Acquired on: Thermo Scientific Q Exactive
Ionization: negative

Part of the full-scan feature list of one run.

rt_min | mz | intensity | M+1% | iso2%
1.04 | 141.017 | 1.9e7 | 4 | -
1.04 | 96.970 | 9.6e6 | - | -
1.04 | 98.949 | 7.4e6 | - | -
1.04 | 160.842 | 6.8e6 | - | -
1.04 | 162.839 | 6.5e6 | - | -
1.04 | 100.946 | 2.3e6 | - | -
1.04 | 197.808 | 2.1e6 | - | -
1.04 | 164.836 | 2.0e6 | - | -
1.08 | 141.017 | 3.5e7 | 4 | 1
1.08 | 155.002 | 2.0e7 | 2 | 3
1.08 | 96.970 | 1.8e7 | - | -
1.08 | 98.949 | 1.3e7 | - | -
1.08 | 160.842 | 9.4e6 | - | -
1.08 | 162.839 | 9.2e6 | - | -
1.08 | 112.986 | 5.8e6 | - | -
1.08 | 100.946 | 4.1e6 | - | -
1.08 | 164.836 | 2.9e6 | - | -
1.08 | 116.973 | 2.7e6 | - | -
1.08 | 195.811 | 2.6e6 | - | -
1.08 | 98.967 | 2.1e6 | - | -
1.08 | 132.868 | 1.9e6 | - | -
1.87 | 98.949 | 1.9e6 | - | -
1.95 | 265.148 | 1.0e7 | 12 | 4
1.95 | 473.283 | 2.1e6 | - | -
1.97 | 325.185 | 8.6e6 | 19 | -
1.97 | 339.200 | 4.7e6 | 22 | 2
1.99 | 311.169 | 8.5e6 | 18 | -
1.99 | 297.153 | 3.0e6 | 16 | 2
2.00 | 251.969 | 3.8e6 | 18 | -
2.00 | 252.968 | 2.7e6 | 18 | -
2.05 | 224.919 | 2.1e6 | 7 | -
2.15 | 279.615 | 2.7e6 | - | -
2.15 | 355.286 | 1.8e6 | - | -
2.16 | 248.080 | 8.8e6 | 28 | -
2.20 | 430.333 | 4.8e6 | 31 | 4
2.21 | 313.239 | 5.6e6 | - | -
2.23 | 770.506 | 6.2e6 | - | -
2.23 | 327.040 | 2.1e6 | 25 | -
2.23 | 327.417 | 1.9e6 | - | -
2.23 | 365.343 | 1.2e7 | 26 | -
